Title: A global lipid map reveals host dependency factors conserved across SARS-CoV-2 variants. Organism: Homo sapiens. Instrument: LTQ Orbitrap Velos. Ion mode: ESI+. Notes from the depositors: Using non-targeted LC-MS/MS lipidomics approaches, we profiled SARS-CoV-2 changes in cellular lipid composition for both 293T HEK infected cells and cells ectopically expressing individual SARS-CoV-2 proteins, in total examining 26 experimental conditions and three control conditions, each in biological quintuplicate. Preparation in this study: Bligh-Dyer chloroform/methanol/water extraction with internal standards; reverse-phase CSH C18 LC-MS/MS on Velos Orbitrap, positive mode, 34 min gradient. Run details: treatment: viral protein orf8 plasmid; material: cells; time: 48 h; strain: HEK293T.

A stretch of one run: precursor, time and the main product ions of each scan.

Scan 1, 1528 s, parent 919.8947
919.8962 56
605.6014 759
369.3494 999
338.3072 178
268.3014 104

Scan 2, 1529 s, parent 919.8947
901.9516 107
606.3765 342
605.7524 856
369.6967 999

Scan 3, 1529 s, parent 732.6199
715.5593 999
714.3557 105
674.7647 56
672.7535 191
463.3954 47

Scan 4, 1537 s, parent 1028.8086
1010.9838 168
998.9589 190
969.9006 492
968.7447 496
967.5614 122
946.8187 116
845.8280 135
764.5790 999
746.6424 134
504.3297 189

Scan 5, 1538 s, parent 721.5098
703.6801 515
702.7298 442
661.4591 411
653.1811 73
601.5612 73
597.6356 278
580.6887 77
397.2618 999
185.0453 122
184.0238 649

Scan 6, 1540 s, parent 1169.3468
1153.0276 852
1152.3008 519
1112.2041 536
1110.1127 999
1101.8552 398
1088.5050 479
1054.0275 668
1052.9259 450
1052.0559 772
1051.3417 775

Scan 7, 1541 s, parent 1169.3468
1152.5648 222
1151.6760 596
1150.6494 216
1108.8748 207
1053.0431 326
1052.0065 308
1051.0614 999
1024.7480 332
981.1550 190
848.6267 187

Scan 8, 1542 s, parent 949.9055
949.9058 31
605.6009 721
399.3599 999
338.3069 186
268.3011 75

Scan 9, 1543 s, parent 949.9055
606.3922 407
605.7197 999

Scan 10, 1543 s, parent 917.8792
917.8800 311
605.6010 420
367.3336 999
338.3071 101
268.3013 55

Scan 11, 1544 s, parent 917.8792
899.8779 251
618.5801 43
605.6268 999

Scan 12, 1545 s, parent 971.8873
954.0494 39
941.0389 318
940.0665 999
896.0394 31
841.0012 43

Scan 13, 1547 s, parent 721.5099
703.7307 517
702.7520 580
663.6313 363
653.7524 153
639.6865 256
597.6414 302
437.2620 220
397.3408 695
185.1155 182
184.0407 999

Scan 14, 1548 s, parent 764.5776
748.5814 93
746.6220 999
745.6320 707
706.5391 78
705.5197 85
704.6747 66
663.5630 86
623.5450 68
497.6838 155
184.0877 56

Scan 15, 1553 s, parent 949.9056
949.9070 35
890.6734 59
766.6797 198
744.6972 100
605.6006 717
399.3599 999
338.3068 195
268.3012 79
146.9825 275

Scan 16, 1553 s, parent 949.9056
890.7349 716
889.8839 110
766.7484 148
605.6281 999
399.3620 699
268.2483 35

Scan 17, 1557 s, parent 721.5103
703.6442 934
702.7548 472
663.8268 208
661.7020 187
661.0714 176
597.5969 176
397.3528 756
366.4509 233
364.4427 257
184.1121 999

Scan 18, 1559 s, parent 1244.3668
1228.3204 774
1227.1174 999
1226.1715 580
1184.9202 399
1176.8177 284
1163.9540 484
1112.9574 489
922.8879 320
896.8915 782
878.2098 287

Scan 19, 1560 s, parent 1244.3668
1227.1302 846
1226.1241 999
1225.0828 269
1184.2657 174
1175.9854 218
1111.9810 129
923.9624 441
922.8792 236
905.6130 162
896.8226 313

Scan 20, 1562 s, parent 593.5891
575.6275 278
353.3471 562
327.3578 379
319.3825 256
309.3383 999
281.3188 648
225.1178 387
197.0636 250
169.1872 220
141.0959 240

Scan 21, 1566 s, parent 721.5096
703.7612 576
702.7028 576
653.2703 225
639.6691 266
597.4660 256
595.4009 521
580.8221 239
397.3345 362
185.1093 262
184.0199 999

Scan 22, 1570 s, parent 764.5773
747.6492 214
746.5961 337
745.6207 318
575.4935 266
547.4905 386
521.5005 458
519.4664 355
495.4216 163
493.4313 999
465.3876 440

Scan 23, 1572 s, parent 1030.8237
1030.8317 999
1013.6684 72
984.9105 64
971.8029 78
970.5851 205
962.8613 175
948.8398 289
766.7201 235
748.6815 68
504.3463 98

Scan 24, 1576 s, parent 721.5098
703.8239 426
702.8113 298
663.7241 163
661.5902 223
660.7982 148
595.4614 229
581.6323 175
437.2908 153
397.2601 242
184.0432 999

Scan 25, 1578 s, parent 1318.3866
1301.3098 779
1267.4813 420
1266.6986 931
1261.6465 591
1248.4735 218
1012.0935 999
699.5269 287
682.2843 303

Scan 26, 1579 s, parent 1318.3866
1300.3047 999
1288.9656 329
1274.6613 315
1269.5585 464
1258.2233 508
1114.5657 317
1106.2938 310
1032.5511 321
1028.0791 292
957.1901 534

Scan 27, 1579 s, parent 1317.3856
1299.1766 999
1276.3577 63
1273.4614 64
1263.9271 53
1259.2202 124
1141.8750 63
1122.8127 196
1074.9734 61
1016.7120 59
764.1098 67

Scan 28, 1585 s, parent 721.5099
703.8301 458
702.7073 675
663.6781 331
663.0193 160
639.9811 187
638.9537 159
595.3574 280
397.2809 363
364.4348 198
184.0594 999

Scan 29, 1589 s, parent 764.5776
746.6732 999
745.6635 285
549.6956 93
547.6193 66
523.6436 86
521.4770 239
519.5238 149
497.6862 65
495.4733 350
493.4607 234

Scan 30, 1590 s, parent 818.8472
605.7010 131
552.3595 332
551.7269 999

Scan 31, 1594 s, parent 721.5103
704.5482 139
703.6985 411
702.6434 474
663.4056 253
661.0833 173
639.4285 255
597.5171 187
397.2400 241
338.3040 168
183.9837 999

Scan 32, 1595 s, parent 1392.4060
1374.6536 825
1371.3820 635
1360.5424 163
1332.1230 999
1310.1515 295
1206.2766 108
1104.3672 179
1045.7688 148
929.7932 309
665.6794 150

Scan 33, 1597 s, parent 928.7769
911.8288 198
910.7123 999
869.9141 105
868.7482 163
796.7778 166
745.8321 104
672.8240 87
646.7398 97
643.6816 112
617.5777 91

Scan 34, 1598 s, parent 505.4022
488.5810 599
487.4824 999
486.4227 153
447.2416 157
445.3510 165
437.1585 236
423.2319 235
417.0993 135
375.4412 147
253.0403 453

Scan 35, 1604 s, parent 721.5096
703.7611 632
702.7508 999
663.7971 503
662.8180 285
661.5085 844
639.4048 244
595.3262 304
397.3400 297
366.4245 284
184.0253 864

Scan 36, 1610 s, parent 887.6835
871.8870 327
857.8975 277
856.8790 999
855.8889 282
854.8459 425
702.7929 334

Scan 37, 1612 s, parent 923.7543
905.9135 644
879.8619 240
865.8819 999
864.8115 977
863.7974 296
841.8260 186
807.8640 253
805.8201 191
740.8542 217
579.7286 278

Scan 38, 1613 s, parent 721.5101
703.7352 538
702.8101 517
663.4844 470
661.6255 306
660.6694 226
639.5128 308
595.2427 225
581.5961 205
364.4173 345
184.0186 999

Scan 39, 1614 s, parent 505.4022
488.4142 324
487.4908 999
486.4291 163
462.5090 144
447.3456 457
445.4958 204
423.0717 226
417.3956 208
355.6854 161
253.0231 638

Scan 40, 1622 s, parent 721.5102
703.6827 494
702.7594 720
660.7913 258
639.1792 360
597.5079 328
581.4532 282
397.3364 339
366.3063 458
365.4427 339
184.0496 999

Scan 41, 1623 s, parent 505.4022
488.5924 335
487.5322 999
486.8828 265
469.9818 245
447.2675 488
445.3834 206
437.1020 195
422.9446 216
421.2407 185
252.8641 628

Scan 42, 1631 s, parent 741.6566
724.7706 316
723.9578 655
722.9017 710
699.6431 410
697.9786 486
683.7286 417
682.6238 999
673.3854 419
658.4028 317
524.5712 400

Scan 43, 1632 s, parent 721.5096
704.4861 134
703.7719 697
702.7542 569
663.4517 183
661.3813 328
653.3083 304
638.7852 146
397.3267 361
364.4248 354
184.1502 999

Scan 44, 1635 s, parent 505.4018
496.8871 136
488.4063 297
487.3563 999
469.4709 137
447.3277 263
446.2735 179
445.3465 382
423.2073 277
417.2850 190
253.0676 296

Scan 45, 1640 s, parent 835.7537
835.7587 999
818.7740 194
817.9149 246
777.6713 165
776.7385 531
775.7755 292
581.5895 209
563.5261 270
536.7151 183
446.7737 224

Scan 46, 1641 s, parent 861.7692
801.6807 314
729.8576 319
727.2347 329
513.5451 301
503.6764 298
458.8274 338
199.1885 433
198.1855 999
187.9522 293
184.0726 518

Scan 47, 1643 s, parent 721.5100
703.8320 659
702.8023 563
685.9247 181
663.5172 355
636.1985 236
588.5691 191
437.3549 187
397.3461 224
338.1520 205
184.0619 999

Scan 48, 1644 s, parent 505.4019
496.9805 95
488.5345 194
487.5967 999
486.4236 110
463.6718 138
447.2637 284
445.4099 181
423.1338 241
375.4019 97
253.0726 500

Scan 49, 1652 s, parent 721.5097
702.7383 407
663.6295 163
661.7620 422
660.8588 300
639.5746 269
634.9061 182
397.4371 378
382.3830 999
365.3494 338
184.1024 445

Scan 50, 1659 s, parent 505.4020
488.4806 458
487.5204 999
447.2650 313
445.4265 180
444.8241 107
423.1546 120
417.3088 176
361.3596 128
283.1703 142
253.0352 400

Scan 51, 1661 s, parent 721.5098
703.6774 840
702.7420 497
663.4326 667
661.8376 511
639.5277 411
638.6075 259
636.2828 349
595.4922 320
365.4467 327
184.0966 999

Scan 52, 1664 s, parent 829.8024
812.8289 74
571.3457 483
570.7254 776
569.9660 207
523.8490 999

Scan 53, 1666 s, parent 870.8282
854.5057 331
853.7775 152
853.0274 764
781.8857 566
602.6051 241
601.5925 240
597.6813 302
593.2687 410
565.0100 545
551.6506 999

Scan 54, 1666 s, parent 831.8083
572.5568 999
571.5536 844
570.5502 227
525.4810 341
524.4783 373
523.4744 132
273.3012 60
272.2981 50
226.2256 60
225.2222 99

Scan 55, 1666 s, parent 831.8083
814.8901 72
813.9626 48
572.6279 830
571.6415 999
570.6680 288
525.5781 179
524.5773 230
523.5443 98

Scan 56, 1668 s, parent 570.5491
496.5668 93
328.3395 137
299.2380 151
272.3116 999
271.2932 96
254.2973 272
225.1757 506
149.0762 84
135.0813 100
121.0773 60

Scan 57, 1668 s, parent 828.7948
600.6011 243
599.6101 626
573.5895 188
572.5998 308
571.6042 851
569.6961 999
549.6050 110
546.5887 153
545.6014 463
523.5782 326

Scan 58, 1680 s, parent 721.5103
719.0644 35
370.3584 72
353.2378 234
352.2348 999
351.2314 763
324.0395 37
310.9764 35
184.0742 224
161.1344 52
147.1185 38

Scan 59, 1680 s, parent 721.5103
703.7578 32
353.2263 128
352.2640 998
351.2670 999

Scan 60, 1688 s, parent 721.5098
703.6888 826
702.8994 984
663.4807 409
661.5530 539
653.1049 362
647.4687 398
397.2665 838
352.2073 656
351.3383 887
184.1244 999

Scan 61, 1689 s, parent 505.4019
496.7487 476
486.5551 444
469.3636 425
447.3637 608
445.4465 591
443.6939 294
437.3086 594
423.2371 819
417.1846 372
253.1411 999

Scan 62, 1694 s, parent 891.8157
605.6005 715
341.3539 999
338.3070 122
268.3007 59

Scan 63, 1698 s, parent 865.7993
865.7903 542
848.9178 93
609.6132 106
592.5331 837
591.5349 420
579.6478 644
578.6570 826
577.6484 362
566.6045 999
565.6292 471

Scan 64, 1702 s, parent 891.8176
874.8398 175
618.6555 38
605.7049 243
604.6524 502
603.6295 217
592.6395 999
591.6340 497
578.7037 59
577.6348 33
341.4009 133

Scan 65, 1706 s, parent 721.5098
703.3033 436
685.0173 159
663.5836 226
662.3803 171
661.6009 312
580.5703 194
406.4962 157
365.4207 194
353.3170 999
183.9771 579

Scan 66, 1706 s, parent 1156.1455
606.6044 679
605.6014 999
339.3103 74
338.3072 267
268.3014 103

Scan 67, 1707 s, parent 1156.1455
1138.1924 118
606.3073 708
605.6874 999
338.4021 157

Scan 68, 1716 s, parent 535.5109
517.6031 502
307.3827 361
295.2109 515
281.2650 999
237.2115 487
225.1971 380
219.1828 306
155.1177 375
141.1080 366
123.1124 263

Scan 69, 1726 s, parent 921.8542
903.8991 869
681.8762 428
679.7938 365
665.6243 754
639.6895 449
637.5889 999
622.7204 295
621.6460 326
607.6779 308
563.5446 568

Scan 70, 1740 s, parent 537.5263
520.1891 140
299.3720 69
297.3244 472
281.3082 999
257.2010 132
225.2784 425
155.1445 338
151.1960 62
141.1366 338
137.1345 84

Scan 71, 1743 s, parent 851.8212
851.8115 737
834.8589 121
833.9475 129
793.6927 71
578.5681 999
577.5448 383
569.7291 67
552.5323 380
551.7148 164
550.6893 151

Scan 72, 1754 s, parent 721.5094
703.5871 999
702.7871 447
663.5093 754
660.8051 393
639.3751 384
633.5107 258
597.6494 275
581.3678 271
397.2460 845
183.8812 888

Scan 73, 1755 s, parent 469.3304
452.4738 36
451.3329 70
411.4467 138
410.8015 32
387.3330 87
329.2294 999

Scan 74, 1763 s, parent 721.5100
703.8234 999
702.9508 527
677.6793 153
663.5410 506
662.1975 164
653.4173 360
639.3605 160
397.3901 447
365.4064 162
184.1140 806

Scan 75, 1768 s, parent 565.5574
309.3245 999
297.3011 363
281.2751 545
253.1931 386
239.2697 216
169.1574 324
155.1644 207
141.0672 276
127.0653 185
113.1134 171

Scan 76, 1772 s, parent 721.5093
703.7799 332
703.1555 395
663.5705 211
661.3873 385
639.4443 257
605.3967 281
581.2678 203
464.3726 172
397.3906 387
184.0491 999

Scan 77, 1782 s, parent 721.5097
703.8308 590
702.6379 773
663.5631 532
662.6340 259
661.3817 501
636.4414 281
633.5778 332
581.6596 266
397.2687 342
184.0511 999

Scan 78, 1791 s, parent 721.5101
703.7286 978
702.8624 711
663.5574 867
661.6622 495
653.3621 533
639.3707 555
605.3441 326
597.6246 374
397.2879 554
184.0987 999

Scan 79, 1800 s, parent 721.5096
704.6751 352
703.6927 999
702.7764 607
663.5927 444
661.1262 631
639.5592 500
638.9044 801
437.2959 373
397.3549 773
184.1338 816

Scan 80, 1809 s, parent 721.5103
702.9498 785
684.8781 265
663.5941 999
661.5212 474
660.8133 330
639.4122 898
636.4136 600
603.3627 291
397.3759 538
184.1055 925

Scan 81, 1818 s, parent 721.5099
703.6221 615
663.4344 999
661.4155 393
660.7614 309
638.6952 319
636.4287 664
597.5312 390
437.5107 341
397.3146 444
184.0190 952

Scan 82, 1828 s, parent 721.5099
703.6859 999
703.0250 293
663.4430 816
661.3858 392
639.4438 636
636.3533 294
603.3686 305
557.1794 292
397.3682 606
184.0679 856

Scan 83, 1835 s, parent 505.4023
496.7378 283
488.4546 599
487.3536 999
486.2013 241
447.1224 498
445.2683 732
437.1352 587
423.1829 769
387.1727 258
379.1575 271

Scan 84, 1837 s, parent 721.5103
703.7478 370
702.7659 389
663.4619 988
661.4349 986
653.3120 222
639.4646 999
636.5532 452
633.4794 221
397.3080 301
184.0300 731

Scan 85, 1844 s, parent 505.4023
488.5183 557
487.6660 999
486.5728 409
447.0534 425
446.0771 164
445.3506 554
437.1353 287
423.1849 406
373.4260 234
362.1120 200

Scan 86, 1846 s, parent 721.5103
704.6015 268
703.8211 426
702.6883 356
663.5247 999
661.4158 412
653.1949 263
639.3610 670
581.5043 250
557.2638 228
184.0863 534

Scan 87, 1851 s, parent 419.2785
400.7459 157
361.3729 90
359.2999 141
337.3061 199
336.3767 125
293.3161 105
275.1695 102
269.0201 999
255.0573 734
149.0512 137

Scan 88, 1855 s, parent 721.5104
704.4520 504
703.5776 782
663.7736 845
661.1473 724
653.3286 496
639.4379 999
638.8170 413
636.4554 403
581.6663 411
184.0859 910

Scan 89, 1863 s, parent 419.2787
401.1809 298
361.0478 95
351.1244 121
336.8380 362
293.1052 186
275.0890 226
268.9868 999
254.9698 656
148.9262 93
127.1558 125

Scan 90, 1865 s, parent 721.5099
703.5316 766
702.7791 807
663.6010 872
662.7436 561
660.3430 509
653.2009 602
639.5432 999
638.9014 836
581.3382 710
184.0747 965

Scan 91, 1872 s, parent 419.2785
401.0170 97
359.3375 119
351.2986 89
337.2185 188
293.1598 98
275.1436 110
269.0260 999
254.9926 884
148.9961 76
127.1355 90

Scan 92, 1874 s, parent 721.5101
703.8144 389
702.8325 596
663.5465 351
661.0161 337
653.2548 382
639.3089 999
602.9423 285
463.4395 164
397.3965 728
184.1280 466

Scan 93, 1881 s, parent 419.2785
401.4135 85
359.2702 74
351.2031 58
337.1639 131
293.2288 86
275.2427 71
268.9827 999
254.9608 599
149.0921 66
127.1144 61

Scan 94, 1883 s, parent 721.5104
685.6082 337
663.5675 703
661.3336 618
653.2628 616
639.1248 999
636.1320 649
581.4084 756
397.2916 786
364.3770 499
184.0500 648

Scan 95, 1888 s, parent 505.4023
496.8078 374
488.4539 211
487.4552 999
463.6570 124
446.9984 369
445.1683 333
437.1538 389
433.7835 173
423.1674 591
420.3378 208

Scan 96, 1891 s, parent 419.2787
401.4285 91
361.2485 111
359.1497 63
351.1976 61
337.1703 123
293.2168 80
275.1275 126
268.9933 999
255.0101 750
127.1512 123

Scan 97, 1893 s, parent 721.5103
703.8281 294
663.5510 452
661.5781 603
653.3140 253
639.3217 999
597.5430 215
595.4173 215
581.2999 187
397.3658 322
184.1295 680

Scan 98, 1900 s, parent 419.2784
401.4751 137
400.8085 73
361.3047 69
351.0952 95
337.2896 244
336.3749 81
275.2872 62
269.0387 999
255.0247 689
149.0934 78

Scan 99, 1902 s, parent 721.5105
703.5132 999
663.5729 461
653.0239 348
639.2997 693
603.3389 342
557.2320 427
397.2960 362
366.4186 357
357.3374 338
183.9925 683

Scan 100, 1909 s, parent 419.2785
359.2180 83
358.2958 38
351.2392 71
337.1595 78
293.2358 96
275.0597 63
268.9601 999
254.9795 642
186.9966 38
127.1672 62
